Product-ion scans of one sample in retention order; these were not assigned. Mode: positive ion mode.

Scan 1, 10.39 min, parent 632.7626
x:89.059; I:33
x:99.078; I:60
x:115.075; I:32
x:117.088; I:100
x:157.120; I:62
x:175.130; I:84
x:331.203; I:37
x:347.198; I:33
x:371.231; I:33
x:375.228; I:31
x:388.237; I:40
x:389.243; I:48
x:390.248; I:28
x:405.240; I:50
x:417.255; I:49
x:433.276; I:34
x:438.280; I:35
x:446.279; I:43
x:447.282; I:93
x:463.287; I:28
x:491.310; I:39
x:505.323; I:87
x:521.321; I:33
x:563.363; I:62
x:579.357; I:43
x:607.394; I:29
x:621.406; I:42
x:629.746; I:40

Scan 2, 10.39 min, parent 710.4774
x:87.041; I:26
x:99.077; I:27
x:115.073; I:42
x:117.088; I:100
x:133.085; I:27
x:157.119; I:26
x:175.130; I:54
x:233.170; I:26
x:391.220; I:19
x:410.252; I:26
x:419.253; I:24
x:433.275; I:20
x:449.262; I:32
x:463.279; I:21
x:477.292; I:25
x:490.303; I:24
x:535.331; I:23
x:579.362; I:25
x:621.395; I:19
x:623.386; I:27
x:637.393; I:25
x:651.410; I:25
x:667.414; I:23
x:681.421; I:22
x:707.456; I:79
x:707.788; I:70
x:708.123; I:48
x:708.459; I:24

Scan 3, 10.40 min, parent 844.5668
x:87.042; I:3
x:99.078; I:2
x:115.073; I:3
x:117.088; I:9
x:157.101; I:4
x:157.119; I:5
x:175.130; I:5
x:186.121; I:7
x:215.141; I:3
x:233.171; I:4
x:244.161; I:2
x:331.203; I:3
x:371.232; I:2
x:389.245; I:8
x:447.284; I:8
x:448.289; I:3
x:503.312; I:2
x:505.326; I:11
x:563.364; I:9
x:564.370; I:2
x:621.407; I:8
x:622.408; I:3
x:679.446; I:9
x:680.448; I:3
x:737.488; I:5
x:738.488; I:2
x:795.530; I:4
x:844.565; I:100

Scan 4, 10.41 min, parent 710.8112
x:87.041; I:31
x:89.058; I:26
x:99.079; I:33
x:108.083; I:31
x:115.072; I:34
x:117.088; I:100
x:133.083; I:58
x:157.120; I:50
x:175.130; I:62
x:177.108; I:25
x:233.170; I:43
x:389.241; I:26
x:391.225; I:25
x:419.245; I:23
x:433.268; I:29
x:435.249; I:30
x:447.281; I:23
x:463.272; I:32
x:491.309; I:24
x:505.313; I:45
x:563.363; I:26
x:621.402; I:27
x:651.418; I:30
x:707.117; I:49
x:707.453; I:68
x:707.793; I:72
x:708.125; I:31
x:708.451; I:23

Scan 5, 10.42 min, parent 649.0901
x:87.043; I:3
x:99.080; I:4
x:115.073; I:3
x:117.089; I:8
x:133.083; I:3
x:157.121; I:4
x:175.129; I:4
x:186.122; I:3
x:313.192; I:4
x:333.180; I:3
x:351.219; I:4
x:352.213; I:3
x:381.232; I:4
x:389.245; I:7
x:391.223; I:3
x:410.248; I:4
x:439.273; I:3
x:447.284; I:6
x:449.266; I:3
x:468.288; I:4
x:497.312; I:3
x:505.326; I:6
x:563.367; I:7
x:565.343; I:3
x:621.404; I:4
x:623.389; I:3
x:647.422; I:3
x:649.090; I:100

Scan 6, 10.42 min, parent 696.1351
x:115.073; I:34
x:117.088; I:51
x:133.082; I:39
x:147.098; I:26
x:157.121; I:35
x:175.130; I:49
x:177.110; I:29
x:233.169; I:33
x:333.185; I:20
x:388.240; I:32
x:391.223; I:28
x:405.238; I:21
x:410.249; I:21
x:419.252; I:30
x:424.261; I:22
x:463.278; I:41
x:468.293; I:27
x:477.294; I:28
x:521.317; I:31
x:535.337; I:23
x:579.356; I:32
x:623.378; I:20
x:637.397; I:23
x:651.419; I:54
x:692.785; I:58
x:693.114; I:100
x:693.452; I:72
x:693.785; I:33

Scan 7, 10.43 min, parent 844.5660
x:99.078; I:2
x:115.073; I:2
x:117.089; I:6
x:157.101; I:4
x:157.119; I:3
x:175.130; I:7
x:186.122; I:6
x:215.141; I:4
x:233.169; I:4
x:331.206; I:2
x:389.243; I:7
x:447.284; I:8
x:448.288; I:2
x:505.323; I:9
x:506.329; I:3
x:563.366; I:8
x:564.369; I:3
x:621.405; I:8
x:622.405; I:3
x:679.447; I:8
x:680.451; I:3
x:737.487; I:6
x:790.511; I:4
x:790.845; I:3
x:791.183; I:2
x:795.530; I:4
x:796.526; I:2
x:844.566; I:100

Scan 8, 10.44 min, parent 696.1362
x:87.041; I:27
x:89.057; I:31
x:99.079; I:53
x:115.072; I:45
x:117.089; I:100
x:133.082; I:33
x:157.120; I:49
x:175.130; I:69
x:190.899; I:25
x:233.170; I:35
x:347.203; I:25
x:375.228; I:26
x:405.237; I:28
x:417.256; I:24
x:446.275; I:27
x:468.294; I:33
x:504.320; I:25
x:505.323; I:28
x:521.313; I:24
x:563.362; I:28
x:579.362; I:28
x:637.403; I:24
x:651.405; I:26
x:679.445; I:31
x:681.419; I:28
x:692.776; I:49
x:693.118; I:84
x:693.452; I:51

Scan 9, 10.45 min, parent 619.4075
x:87.042; I:3
x:117.087; I:6
x:175.130; I:6
x:233.171; I:3
x:331.200; I:3
x:366.222; I:3
x:380.238; I:3
x:389.243; I:6
x:393.963; I:7
x:395.245; I:4
x:413.967; I:4
x:415.966; I:6
x:419.255; I:5
x:424.264; I:3
x:447.286; I:6
x:455.977; I:5
x:475.980; I:7
x:477.291; I:4
x:477.979; I:16
x:482.309; I:4
x:505.324; I:7
x:535.335; I:3
x:539.995; I:32
x:558.006; I:13
x:563.367; I:5
x:593.375; I:5
x:616.567; I:4
x:619.405; I:100

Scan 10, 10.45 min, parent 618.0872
x:99.078; I:14
x:117.089; I:30
x:157.120; I:11
x:175.130; I:17
x:186.120; I:11
x:361.214; I:16
x:389.245; I:34
x:393.964; I:13
x:395.245; I:11
x:409.261; I:13
x:415.961; I:11
x:419.254; I:21
x:424.263; I:12
x:447.281; I:25
x:453.283; I:10
x:455.976; I:21
x:475.983; I:19
x:477.293; I:12
x:477.982; I:42
x:482.303; I:16
x:505.328; I:20
x:535.339; I:11
x:539.996; I:100
x:558.007; I:27
x:563.363; I:18
x:615.079; I:12
x:615.566; I:34
x:616.570; I:18

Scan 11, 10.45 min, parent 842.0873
x:99.078; I:26
x:115.074; I:27
x:117.088; I:100
x:157.101; I:49
x:157.117; I:47
x:175.129; I:77
x:186.121; I:45
x:215.141; I:26
x:233.170; I:50
x:244.162; I:20
x:273.182; I:22
x:291.212; I:17
x:313.193; I:19
x:389.243; I:62
x:447.284; I:93
x:448.285; I:22
x:505.322; I:76
x:563.365; I:74
x:564.368; I:25
x:621.405; I:79
x:622.408; I:36
x:679.445; I:69
x:680.447; I:31
x:737.483; I:48
x:738.484; I:24
x:790.173; I:29
x:790.510; I:40
x:795.529; I:36

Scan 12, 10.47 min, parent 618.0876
x:87.043; I:15
x:99.079; I:16
x:117.088; I:23
x:157.119; I:12
x:175.129; I:17
x:313.190; I:11
x:331.205; I:15
x:361.214; I:16
x:389.241; I:23
x:393.963; I:24
x:395.248; I:14
x:415.963; I:15
x:419.253; I:17
x:424.264; I:20
x:447.283; I:26
x:453.287; I:16
x:455.978; I:19
x:475.985; I:19
x:477.296; I:16
x:477.977; I:29
x:505.326; I:30
x:535.333; I:15
x:539.995; I:100
x:558.006; I:27
x:563.363; I:19
x:593.372; I:18
x:615.564; I:24
x:616.572; I:13

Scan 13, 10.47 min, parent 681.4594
x:89.058; I:18
x:99.078; I:26
x:115.073; I:19
x:117.088; I:42
x:133.083; I:26
x:157.120; I:24
x:175.131; I:28
x:233.169; I:18
x:359.214; I:18
x:395.247; I:18
x:405.238; I:26
x:419.252; I:23
x:446.278; I:21
x:475.296; I:19
x:477.292; I:23
x:521.318; I:19
x:535.335; I:24
x:579.359; I:30
x:593.375; I:24
x:621.406; I:17
x:637.397; I:22
x:651.415; I:19
x:678.104; I:47
x:678.440; I:100
x:678.774; I:32
x:679.106; I:25
x:679.176; I:23
x:679.441; I:65

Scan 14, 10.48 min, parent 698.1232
x:87.042; I:4
x:99.077; I:8
x:115.072; I:5
x:117.089; I:8
x:133.082; I:6
x:157.120; I:5
x:175.129; I:8
x:233.170; I:5
x:380.241; I:4
x:389.244; I:6
x:395.242; I:4
x:396.231; I:4
x:409.257; I:4
x:432.261; I:3
x:447.283; I:6
x:483.297; I:4
x:505.324; I:5
x:541.337; I:4
x:549.350; I:4
x:563.364; I:7
x:593.374; I:4
x:607.386; I:4
x:621.405; I:5
x:653.395; I:4
x:665.432; I:4
x:679.447; I:4
x:695.444; I:4
x:698.120; I:100

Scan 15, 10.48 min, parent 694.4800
x:89.056; I:25
x:99.078; I:35
x:115.073; I:29
x:117.089; I:100
x:133.082; I:36
x:157.120; I:41
x:175.129; I:74
x:233.172; I:41
x:389.242; I:35
x:396.233; I:23
x:421.230; I:27
x:425.253; I:32
x:432.266; I:23
x:433.268; I:31
x:447.284; I:53
x:454.275; I:28
x:491.309; I:31
x:505.325; I:43
x:512.311; I:23
x:519.327; I:26
x:537.310; I:25
x:595.357; I:25
x:621.408; I:37
x:653.387; I:28
x:679.445; I:48
x:692.108; I:70
x:692.444; I:94
x:692.778; I:76

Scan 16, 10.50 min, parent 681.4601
x:87.041; I:36
x:89.057; I:29
x:99.078; I:47
x:115.073; I:35
x:117.089; I:100
x:133.083; I:46
x:151.082; I:28
x:157.119; I:47
x:175.129; I:61
x:177.109; I:30
x:233.168; I:32
x:375.227; I:30
x:389.242; I:51
x:433.267; I:29
x:447.284; I:47
x:491.308; I:38
x:505.324; I:50
x:535.329; I:35
x:563.356; I:30
x:609.366; I:31
x:621.399; I:39
x:651.411; I:31
x:665.434; I:28
x:678.102; I:61
x:678.434; I:83
x:678.777; I:35
x:679.109; I:27
x:679.432; I:88

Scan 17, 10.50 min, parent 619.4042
x:117.089; I:5
x:175.128; I:2
x:313.192; I:3
x:331.945; I:3
x:361.212; I:2
x:371.231; I:2
x:389.244; I:6
x:393.965; I:3
x:395.243; I:4
x:415.963; I:2
x:419.253; I:3
x:424.263; I:3
x:447.283; I:8
x:453.286; I:3
x:455.973; I:4
x:475.984; I:3
x:477.294; I:3
x:477.979; I:10
x:482.305; I:2
x:505.320; I:4
x:535.332; I:2
x:539.994; I:24
x:540.995; I:2
x:558.004; I:10
x:563.364; I:4
x:564.365; I:2
x:593.378; I:2
x:619.403; I:100

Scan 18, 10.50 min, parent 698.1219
x:87.042; I:6
x:99.078; I:7
x:115.073; I:3
x:117.088; I:9
x:133.083; I:8
x:157.118; I:4
x:175.129; I:5
x:177.110; I:5
x:331.203; I:4
x:363.192; I:3
x:371.232; I:4
x:389.245; I:7
x:396.232; I:3
x:396.738; I:3
x:409.264; I:4
x:425.254; I:6
x:438.276; I:4
x:447.281; I:7
x:454.273; I:5
x:491.308; I:5
x:505.323; I:6
x:512.314; I:6
x:541.335; I:3
x:563.360; I:5
x:621.407; I:5
x:653.391; I:4
x:679.445; I:5
x:698.120; I:100

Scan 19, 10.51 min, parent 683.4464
x:89.058; I:4
x:115.073; I:4
x:117.088; I:10
x:133.083; I:4
x:151.083; I:3
x:157.119; I:6
x:175.130; I:6
x:190.899; I:4
x:233.169; I:5
x:319.163; I:4
x:361.213; I:4
x:389.242; I:7
x:391.225; I:4
x:402.248; I:3
x:403.242; I:4
x:419.251; I:4
x:432.260; I:4
x:433.269; I:4
x:447.282; I:6
x:461.279; I:3
x:490.303; I:6
x:491.309; I:5
x:505.329; I:6
x:665.424; I:4
x:667.410; I:3
x:679.447; I:5
x:681.421; I:4
x:683.445; I:100

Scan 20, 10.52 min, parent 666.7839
x:87.040; I:31
x:89.057; I:19
x:99.078; I:27
x:115.073; I:38
x:117.088; I:62
x:157.118; I:45
x:175.129; I:52
x:233.173; I:22
x:389.240; I:21
x:395.245; I:23
x:405.237; I:21
x:417.255; I:22
x:419.252; I:31
x:447.285; I:23
x:477.290; I:27
x:505.322; I:23
x:535.333; I:27
x:563.369; I:20
x:593.375; I:31
x:607.385; I:19
x:621.398; I:22
x:623.388; I:18
x:637.396; I:20
x:651.414; I:24
x:663.428; I:61
x:663.760; I:100
x:664.094; I:39
x:664.430; I:31

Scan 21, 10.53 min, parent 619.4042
x:99.078; I:3
x:115.073; I:3
x:117.086; I:5
x:157.118; I:3
x:175.130; I:4
x:331.946; I:4
x:380.236; I:3
x:389.244; I:5
x:393.961; I:9
x:409.259; I:4
x:413.964; I:4
x:415.963; I:6
x:419.250; I:5
x:424.261; I:4
x:447.280; I:7
x:453.283; I:3
x:455.976; I:6
x:475.982; I:4
x:477.979; I:15
x:505.321; I:5
x:535.332; I:3
x:539.993; I:33
x:540.995; I:4
x:558.003; I:11
x:563.360; I:3
x:593.372; I:3
x:616.568; I:5
x:619.401; I:100

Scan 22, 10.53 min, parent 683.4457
x:99.078; I:4
x:117.088; I:9
x:133.084; I:4
x:151.081; I:4
x:157.119; I:4
x:175.130; I:6
x:233.172; I:3
x:374.220; I:4
x:375.226; I:4
x:380.239; I:4
x:389.242; I:5
x:403.245; I:4
x:432.257; I:4
x:435.246; I:4
x:438.276; I:3
x:447.283; I:8
x:461.277; I:4
x:490.299; I:4
x:505.321; I:4
x:519.323; I:4
x:548.341; I:4
x:563.362; I:5
x:609.369; I:4
x:621.405; I:6
x:623.385; I:3
x:667.407; I:4
x:679.445; I:4
x:683.445; I:100

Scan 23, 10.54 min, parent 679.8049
x:87.042; I:36
x:99.078; I:58
x:115.073; I:40
x:117.088; I:100
x:133.084; I:57
x:157.118; I:56
x:175.128; I:64
x:233.169; I:33
x:380.238; I:44
x:389.243; I:51
x:403.245; I:34
x:409.260; I:36
x:432.259; I:33
x:433.267; I:45
x:435.248; I:47
x:439.269; I:36
x:447.281; I:74
x:490.298; I:42
x:497.311; I:32
x:505.323; I:71
x:519.322; I:35
x:563.366; I:42
x:609.368; I:36
x:621.400; I:62
x:667.409; I:37
x:677.430; I:90
x:677.767; I:89
x:678.107; I:56

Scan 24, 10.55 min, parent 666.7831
x:87.043; I:42
x:99.078; I:41
x:115.071; I:34
x:117.088; I:100
x:157.120; I:50
x:175.129; I:64
x:233.170; I:31
x:375.231; I:31
x:389.241; I:44
x:391.221; I:31
x:405.230; I:29
x:433.265; I:34
x:439.269; I:29
x:447.281; I:64
x:449.262; I:36
x:463.274; I:28
x:497.307; I:27
x:505.319; I:50
x:507.300; I:34
x:563.363; I:49
x:565.341; I:31
x:593.376; I:30
x:621.401; I:41
x:623.378; I:33
x:651.410; I:26
x:663.426; I:51
x:663.761; I:60
x:664.092; I:29

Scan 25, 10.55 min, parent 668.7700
x:87.042; I:3
x:99.079; I:5
x:115.073; I:4
x:117.088; I:7
x:133.082; I:4
x:157.120; I:4
x:175.129; I:7
x:186.120; I:4
x:233.172; I:4
x:313.190; I:4
x:375.226; I:3
x:380.234; I:4
x:388.230; I:4
x:389.244; I:7
x:391.223; I:5
x:409.257; I:3
x:410.242; I:4
x:417.256; I:4
x:433.269; I:5
x:439.266; I:4
x:447.280; I:7
x:463.275; I:4
x:491.308; I:4
x:497.312; I:3
x:505.323; I:6
x:565.341; I:4
x:621.399; I:6
x:668.768; I:100

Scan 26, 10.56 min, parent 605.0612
x:87.041; I:2
x:99.079; I:3
x:108.082; I:2
x:115.072; I:2
x:117.089; I:3
x:175.129; I:4
x:186.122; I:3
x:233.168; I:2
x:331.202; I:2
x:344.705; I:2
x:371.232; I:2
x:375.228; I:2
x:380.238; I:2
x:389.243; I:4
x:409.255; I:4
x:431.275; I:3
x:433.265; I:6
x:438.273; I:2
x:447.282; I:7
x:448.286; I:2
x:460.295; I:2
x:489.307; I:2
x:491.310; I:3
x:505.317; I:5
x:549.343; I:3
x:563.363; I:4
x:603.396; I:5
x:605.062; I:100

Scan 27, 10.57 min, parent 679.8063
x:89.058; I:29
x:99.077; I:39
x:117.088; I:81
x:133.082; I:37
x:157.119; I:38
x:175.129; I:61
x:186.119; I:25
x:233.171; I:36
x:377.205; I:28
x:389.239; I:46
x:403.237; I:35
x:409.259; I:30
x:432.259; I:35
x:435.246; I:32
x:447.281; I:62
x:461.280; I:28
x:490.301; I:35
x:505.322; I:64
x:519.320; I:39
x:548.341; I:27
x:563.361; I:43
x:609.362; I:27
x:621.402; I:52
x:665.433; I:25
x:667.411; I:38
x:677.427; I:78
x:677.765; I:100
x:678.099; I:47

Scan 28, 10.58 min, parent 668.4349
x:87.040; I:2
x:99.077; I:2
x:115.072; I:2
x:117.088; I:6
x:133.082; I:2
x:175.128; I:4
x:177.108; I:2
x:233.169; I:2
x:313.192; I:2
x:381.226; I:3
x:389.241; I:4
x:410.250; I:3
x:439.266; I:2
x:446.273; I:2
x:447.280; I:6
x:449.257; I:3
x:468.289; I:2
x:491.304; I:2
x:497.311; I:2
x:505.320; I:4
x:507.299; I:2
x:555.350; I:2
x:563.359; I:3
x:565.343; I:2
x:621.403; I:4
x:623.379; I:3
x:665.424; I:2
x:668.433; I:100

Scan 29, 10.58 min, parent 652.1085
x:87.042; I:29
x:99.078; I:46
x:115.073; I:36
x:117.088; I:100
x:133.083; I:33
x:157.117; I:47
x:175.129; I:75
x:347.196; I:35
x:361.205; I:27
x:388.233; I:38
x:389.240; I:59
x:405.238; I:35
x:424.262; I:31
x:433.263; I:31
x:446.276; I:29
x:447.280; I:74
x:453.278; I:32
x:463.280; I:28
x:491.307; I:34
x:505.318; I:45
x:521.316; I:28
x:563.363; I:59
x:579.358; I:38
x:621.401; I:39
x:637.394; I:42
x:648.756; I:67
x:649.087; I:85
x:649.422; I:44

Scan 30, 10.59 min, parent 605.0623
x:87.043; I:2
x:117.088; I:7
x:157.121; I:2
x:175.127; I:2
x:186.121; I:2
x:313.187; I:2
x:331.197; I:2
x:371.231; I:2
x:375.224; I:5
x:380.239; I:2
x:389.240; I:4
x:402.246; I:4
x:409.256; I:2
x:431.268; I:3
x:433.267; I:4
x:447.279; I:5
x:460.288; I:2
x:489.298; I:2
x:489.814; I:2
x:491.307; I:3
x:505.324; I:4
x:518.330; I:2
x:547.354; I:2
x:549.343; I:4
x:563.358; I:4
x:601.517; I:2
x:603.396; I:5
x:605.061; I:100

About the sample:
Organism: Rattus norvegicus
Acquired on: impact
Material: cecal content
Method: C18 reversed-phase UHPLC, positive mode, Bruker maXis Impact
Accession: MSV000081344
